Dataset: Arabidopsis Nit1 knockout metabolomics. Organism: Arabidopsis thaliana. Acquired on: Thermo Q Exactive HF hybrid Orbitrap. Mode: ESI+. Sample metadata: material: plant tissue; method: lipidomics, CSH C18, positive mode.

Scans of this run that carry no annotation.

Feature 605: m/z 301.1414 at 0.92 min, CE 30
301.1435;1000 / 249.7307;9 / 219.2145;13 / 173.1341;8 / 106.0647;10

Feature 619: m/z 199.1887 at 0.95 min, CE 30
199.1889;1000 / 100.0756;8 / 84.9599;5 / 74.0966;14

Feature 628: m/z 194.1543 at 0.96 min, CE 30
194.1541;1000 / 135.0441;43 / 129.0732;8 / 104.0707;15 / 98.0601;10

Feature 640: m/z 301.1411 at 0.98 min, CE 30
301.1433;1000 / 219.2167;12 / 106.0651;13 / 87.8737;8 / 83.9319;8

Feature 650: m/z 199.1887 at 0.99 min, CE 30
199.1889;1000 / 100.0760;5 / 74.0965;18

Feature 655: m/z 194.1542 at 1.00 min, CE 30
194.1542;1000 / 135.0442;45 / 129.0728;8 / 104.0710;17 / 98.0601;13

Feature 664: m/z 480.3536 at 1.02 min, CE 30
480.3520;1000 / 317.1971;771 / 296.9289;649 / 289.7214;811 / 236.8400;670 / 217.1063;681 / 145.1218;722 / 119.0856;752

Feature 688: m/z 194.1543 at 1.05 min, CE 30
194.1541;1000 / 135.0441;40 / 104.0706;14 / 98.0601;14

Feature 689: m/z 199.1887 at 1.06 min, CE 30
199.1889;1000 / 84.9598;10 / 74.0963;15

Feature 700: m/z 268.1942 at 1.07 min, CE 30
268.1926;1000 / 253.1699;134 / 211.1232;947 / 184.0961;115 / 183.0923;53 / 98.9842;47

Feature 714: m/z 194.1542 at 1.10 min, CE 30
194.1541;1000 / 135.0443;43 / 129.0730;8 / 104.0708;16 / 98.0601;10

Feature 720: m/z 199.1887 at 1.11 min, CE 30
199.1889;1000 / 100.0759;8 / 84.9600;8 / 74.0964;16

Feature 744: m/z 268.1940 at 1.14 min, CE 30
268.1932;833 / 253.1703;143 / 211.1233;1000 / 184.0956;39 / 183.0916;32

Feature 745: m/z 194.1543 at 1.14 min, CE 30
194.1542;1000 / 135.0441;45 / 129.0732;8 / 104.0710;20 / 98.0601;11

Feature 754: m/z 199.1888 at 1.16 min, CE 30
199.1889;1000 / 100.0758;9 / 74.0965;17

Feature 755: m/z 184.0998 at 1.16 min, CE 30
184.0998;1000 / 139.1228;9

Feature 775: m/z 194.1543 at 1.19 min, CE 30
194.1541;1000 / 135.0441;50 / 104.0708;12 / 98.0601;10

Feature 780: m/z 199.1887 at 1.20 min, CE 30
199.1890;1000 / 74.0966;16

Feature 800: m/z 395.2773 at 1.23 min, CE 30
395.2772;1000

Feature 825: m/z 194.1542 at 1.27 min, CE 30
194.1542;1000 / 135.0443;40 / 104.0708;24 / 98.0602;12

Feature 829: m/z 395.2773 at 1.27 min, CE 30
395.2772;1000

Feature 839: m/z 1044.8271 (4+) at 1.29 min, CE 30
1385.7926;279 / 1385.2942;497 / 1384.7944;592 / 1230.7068;526 / 1230.2098;694 / 1229.7155;339 / 1145.1530;361 / 1096.1215;270 / 1095.6219;384 / 1022.0881;260 / 924.2073;386 / 923.8766;647 / 923.5471;699 / 867.3749;473 / 866.3725;963 / 480.3203;271 / 367.2351;355 / 360.1225;632 / 342.1118;316 / 310.2126;364 / 270.1815;414 / 211.1443;818 / 183.1494;777 / 169.0974;421 / 120.0810;1000 / 86.0966;821 / 72.0809;711 / 70.0653;934

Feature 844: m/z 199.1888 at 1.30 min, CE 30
199.1889;1000 / 74.0966;18

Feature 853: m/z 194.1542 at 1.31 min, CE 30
194.1542;1000 / 135.0442;44 / 104.0709;14 / 98.0599;13

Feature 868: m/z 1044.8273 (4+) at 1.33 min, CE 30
1385.2938;389 / 1384.7942;528 / 1384.2948;285 / 1230.7035;383 / 1230.2079;535 / 1229.7141;375 / 1145.1558;316 / 1095.6215;392 / 1095.1215;269 / 923.8743;474 / 923.5427;591 / 923.2153;316 / 867.3736;400 / 866.3721;1000 / 507.1915;263 / 480.3189;228 / 367.2343;314 / 360.1228;539 / 342.1124;263 / 310.2127;372 / 270.1813;338 / 211.1443;671 / 183.1494;604 / 169.0973;266 / 120.0809;846 / 86.0965;679 / 72.0809;548 / 70.0653;743

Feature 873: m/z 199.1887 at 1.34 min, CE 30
199.1889;1000 / 74.0965;14

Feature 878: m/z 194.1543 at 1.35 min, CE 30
194.1541;1000 / 135.0438;42 / 129.0728;8 / 104.0711;14 / 98.0602;15

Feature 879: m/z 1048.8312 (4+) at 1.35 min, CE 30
1385.2992;485 / 1384.7996;626 / 1384.2977;512 / 1230.7042;358 / 1230.2058;793 / 1229.7139;483 / 1145.1503;273 / 1095.6233;519 / 1095.1149;379 / 923.8755;522 / 923.5452;766 / 923.2111;382 / 881.3875;405 / 880.3865;1000 / 480.3187;299 / 374.1375;379 / 367.2335;384 / 310.2126;368 / 270.1815;348 / 211.1445;792 / 190.0536;934 / 185.0923;289 / 183.1494;687 / 169.0974;307 / 120.0810;980 / 86.0966;672 / 72.0810;579 / 70.0653;967

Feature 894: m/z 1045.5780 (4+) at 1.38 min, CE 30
1385.3099;521 / 1384.7936;615 / 1230.7040;534 / 1230.2106;608 / 1229.7092;323 / 1145.1533;302 / 1096.1262;228 / 1095.6244;496 / 1095.1256;247 / 924.2066;329 / 923.8782;668 / 923.5438;570 / 923.2158;239 / 867.3732;508 / 866.3720;1000 / 507.1898;245 / 367.2347;249 / 360.1228;586 / 342.1113;258 / 310.2133;312 / 270.1819;360 / 211.1443;667 / 183.1494;633 / 169.0972;317 / 120.0810;936 / 86.0965;750 / 72.0809;582 / 70.0653;822

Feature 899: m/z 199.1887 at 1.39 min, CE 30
199.1889;1000 / 100.0758;9 / 74.0966;16

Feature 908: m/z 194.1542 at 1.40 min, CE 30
194.1541;1000 / 135.0441;48 / 104.0705;16 / 98.0602;9

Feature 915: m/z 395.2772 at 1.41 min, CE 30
395.2772;1000 / 219.1748;7

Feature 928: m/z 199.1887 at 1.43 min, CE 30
199.1889;1000 / 74.0966;18

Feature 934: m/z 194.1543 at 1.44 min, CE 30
194.1541;1000 / 138.0915;5 / 135.0441;46 / 104.0706;16 / 98.0601;12

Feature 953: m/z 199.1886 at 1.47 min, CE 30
199.1889;1000 / 115.0754;37 / 97.0650;13 / 74.0965;18

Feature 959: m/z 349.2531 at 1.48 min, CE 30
349.2533;949 / 209.1325;261 / 199.1483;215 / 187.1485;276 / 183.1173;213 / 173.1326;274 / 171.1169;260 / 161.0962;423 / 159.1175;279 / 157.1009;460 / 149.0963;205 / 145.1014;830 / 143.0857;301 / 135.1169;269 / 135.0803;207 / 133.1015;634 / 131.0857;600 / 121.1014;1000 / 119.0858;949 / 109.1013;609 / 107.0858;542 / 105.0701;480 / 97.0648;214 / 95.0857;431 / 95.0490;281 / 93.0701;681 / 91.0545;231 / 81.0701;430

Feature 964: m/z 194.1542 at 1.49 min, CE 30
194.1542;1000 / 135.0443;45 / 129.0729;9 / 104.0705;18 / 98.0604;14

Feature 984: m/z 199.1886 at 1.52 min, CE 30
199.1889;1000 / 100.0759;8 / 74.0964;17

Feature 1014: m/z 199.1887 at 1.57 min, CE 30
199.1889;1000 / 111.1169;11 / 100.0759;9 / 74.0965;19

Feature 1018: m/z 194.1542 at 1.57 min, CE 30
194.1541;1000 / 135.0440;46 / 104.0707;15 / 98.0599;11

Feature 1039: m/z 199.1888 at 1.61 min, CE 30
199.1890;1000 / 74.0966;14

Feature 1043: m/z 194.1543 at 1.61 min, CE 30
194.1541;1000 / 135.0442;39 / 104.0707;18 / 98.0602;14

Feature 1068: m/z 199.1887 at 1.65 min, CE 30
199.1889;1000 / 100.0756;8 / 74.0964;13

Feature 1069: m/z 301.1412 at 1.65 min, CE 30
301.1429;1000 / 107.0690;7

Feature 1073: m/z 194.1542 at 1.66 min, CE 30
194.1541;1000 / 135.0441;46 / 129.0730;9 / 104.0707;19 / 98.0600;10

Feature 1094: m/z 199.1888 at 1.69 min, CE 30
199.1889;1000 / 100.0756;8 / 74.0966;15

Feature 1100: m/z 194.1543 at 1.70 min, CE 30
194.1541;1000 / 135.0441;46 / 129.0727;8 / 104.0710;22 / 98.0601;14

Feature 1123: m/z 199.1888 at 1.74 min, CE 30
199.1889;1000 / 100.0759;8 / 83.0855;8 / 74.0967;19

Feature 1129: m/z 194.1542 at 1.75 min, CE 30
194.1542;1000 / 135.0442;45 / 104.0707;19 / 98.0602;14

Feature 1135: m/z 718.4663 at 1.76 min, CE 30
718.4666;64 / 184.0735;1000 / 125.0003;33 / 86.0965;78

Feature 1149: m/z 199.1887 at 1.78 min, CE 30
199.1889;1000 / 74.0965;17
